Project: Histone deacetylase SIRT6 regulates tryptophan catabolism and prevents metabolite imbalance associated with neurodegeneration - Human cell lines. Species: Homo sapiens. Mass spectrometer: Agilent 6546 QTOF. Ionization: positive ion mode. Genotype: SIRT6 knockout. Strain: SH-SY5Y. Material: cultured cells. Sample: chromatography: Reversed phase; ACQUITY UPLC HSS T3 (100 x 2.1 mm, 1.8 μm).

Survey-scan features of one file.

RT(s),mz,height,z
901,319.224,1.9e4,-
902,503.354,4.0e4,1
902,82.945,3.2e4,-
902,498.399,2.4e4,-
904,283.224,6.5e4,1
904,342.299,1.9e4,-
904,414.182,1.8e4,-
905,459.328,7.2e4,1
905,454.373,3.3e4,-
905,700.556,1.7e4,1
906,378.263,8.4e4,1
908,410.347,3.8e4,1
909,371.276,1.1e5,1
909,355.187,5.5e4,1
909,366.321,2.6e4,-
911,352.245,2.9e4,-
911,368.219,1.7e4,-
913,375.321,2.0e4,-
916,957.531,2.6e4,1
916,952.576,1.9e4,1
918,913.505,3.7e4,1
918,908.550,3.1e4,-
919,441.188,1.2e5,1
919,403.232,5.5e4,-
920,869.479,4.4e4,1
920,864.524,3.3e4,1
921,738.503,3.1e4,1
921,656.529,2.3e4,1
923,825.453,4.6e4,1
923,737.500,3.5e4,-
923,820.498,2.9e4,1
924,313.213,1.9e4,-
924,443.297,1.8e4,-
924,399.271,1.7e4,-
925,781.427,4.6e4,1
925,309.203,3.5e4,-
925,776.471,2.6e4,1
925,931.734,2.3e4,-
926,693.474,8.2e4,1
926,688.519,7.3e4,1
926,737.401,3.4e4,1
926,732.447,2.1e4,1
928,693.375,2.6e4,1
928,665.422,2.3e4,1
928,200.201,2.2e4,-
929,672.524,2.7e4,1
929,337.143,2.2e4,-
931,628.498,4.6e4,1
933,173.078,4.5e4,-
933,621.396,3.2e4,1
933,363.250,2.4e4,-
934,584.472,6.8e4,1
934,354.276,2.8e4,-
934,331.201,1.9e4,-
935,577.370,4.6e4,1
936,540.446,1.2e5,1
936,533.344,5.1e4,1
936,363.310,3.6e4,-
938,612.503,3.5e4,1
939,489.318,5.1e4,1
939,309.203,2.3e4,-
939,617.459,2.1e4,-
941,445.291,3.6e4,1
941,401.265,3.5e4,1
943,319.284,1.9e4,-
945,485.112,6.7e4,1
945,508.187,2.5e4,-
945,501.086,1.9e4,-
948,429.260,2.4e4,-
949,656.225,1.4e5,1
949,649.123,9.3e4,1
949,628.193,5.3e4,1
950,217.104,5.1e4,-
951,386.341,4.0e4,1
953,336.310,9.6e4,1
953,320.315,7.1e4,-
953,365.345,6.8e4,-
953,292.284,3.6e4,-
953,357.239,3.3e4,-
953,275.257,2.3e4,-
953,313.213,1.8e4,-
954,568.477,5.2e4,1
954,393.308,4.9e4,1
954,573.432,2.7e4,1
955,457.312,2.7e4,1
955,415.042,1.8e4,-
958,682.362,2.5e4,-
958,659.286,2.1e4,-
959,450.320,2.1e4,-
959,427.244,2.0e4,-
961,413.286,2.5e4,-
963,751.516,4.7e4,1
963,746.561,4.4e4,1
963,501.338,2.1e4,-
965,707.490,1.1e5,-
965,702.535,1.0e5,1
968,795.542,1.9e4,1
969,724.504,2.3e4,-
969,665.470,1.8e4,-
969,790.587,1.8e4,1
970,615.486,1.1e5,-
970,524.451,6.0e4,1
970,529.406,4.5e4,1
970,636.415,2.1e4,-
970,643.517,1.9e4,-
971,505.349,1.4e5,1
971,456.367,9.1e4,1
971,500.393,5.7e4,1
971,549.374,2.8e4,1
973,396.346,1.1e5,1
973,484.399,1.1e5,1
973,368.315,9.1e4,1
973,433.270,6.3e4,1
973,389.245,4.3e4,1
973,572.462,3.7e4,1
973,577.418,3.5e4,-
973,599.491,2.7e4,1
973,468.404,1.9e4,-
974,723.464,2.2e4,1
975,533.392,4.9e4,-
975,548.363,2.6e4,-
976,659.512,8.4e4,1
976,664.467,8.0e4,-
976,679.438,4.4e4,1
976,686.540,2.7e4,-
976,504.337,2.5e4,-
976,512.440,1.8e4,-
978,439.381,1.2e5,-
978,445.340,8.8e4,-
978,371.255,5.2e4,-
978,377.325,4.6e4,1
978,334.331,3.9e4,1
978,357.287,3.0e4,-
978,151.096,1.8e4,-
979,620.441,1.1e5,1
979,635.412,6.2e4,-
979,642.514,5.0e4,-
979,616.488,2.4e4,1
981,591.386,8.3e4,1
981,598.487,7.6e4,-
981,447.250,1.7e4,-
981,470.326,1.7e4,-
983,547.360,8.4e4,-
984,554.461,1.4e5,1
985,503.333,9.2e4,-
986,415.281,7.2e4,1
986,459.307,6.3e4,1
986,333.299,2.9e4,1
986,406.388,2.6e4,1
986,450.414,2.0e4,-
988,485.380,7.2e4,1
988,480.425,5.5e4,1
988,508.456,2.1e4,1
990,425.286,5.9e4,-
990,417.297,5.1e4,1
990,461.323,4.8e4,-
990,883.697,4.1e4,1
990,707.167,3.5e4,1
990,841.687,3.4e4,1
990,730.243,3.3e4,1
990,885.710,2.3e4,-
990,448.362,2.0e4,-
990,913.742,1.9e4,1
991,889.745,1.2e5,1
991,941.776,6.4e4,1
991,909.713,5.4e4,1
991,911.727,3.7e4,1
991,937.743,2.5e4,1
991,881.682,2.1e4,-
991,505.347,1.8e4,-
993,373.270,3.9e4,1
993,935.729,2.1e4,1
993,887.728,1.8e4,1
994,326.876,2.1e4,-
994,548.466,1.9e4,1
999,391.283,7.3e4,1
999,464.372,5.2e4,1
999,803.541,3.6e4,1
999,429.239,3.4e4,1
1003,226.951,5.2e4,-
1004,907.698,1.7e4,-
1005,270.279,6.8e4,-
1005,441.354,5.7e4,1
1007,129.987,6.4e4,-
1007,464.430,2.6e4,1
1008,158.964,4.5e4,-
1008,255.933,2.2e4,-
1009,416.373,7.2e4,1
1009,760.577,1.9e4,1
1013,582.206,5.8e4,1
1013,716.550,4.3e4,1
1013,265.962,3.0e4,-
1013,575.104,2.7e4,-
1014,672.524,8.5e4,1
1014,677.480,8.1e4,1
1014,559.130,6.6e4,1
1017,633.454,1.3e5,1
1017,628.498,1.3e5,1
1017,649.428,2.4e4,-
1019,605.402,3.5e4,1
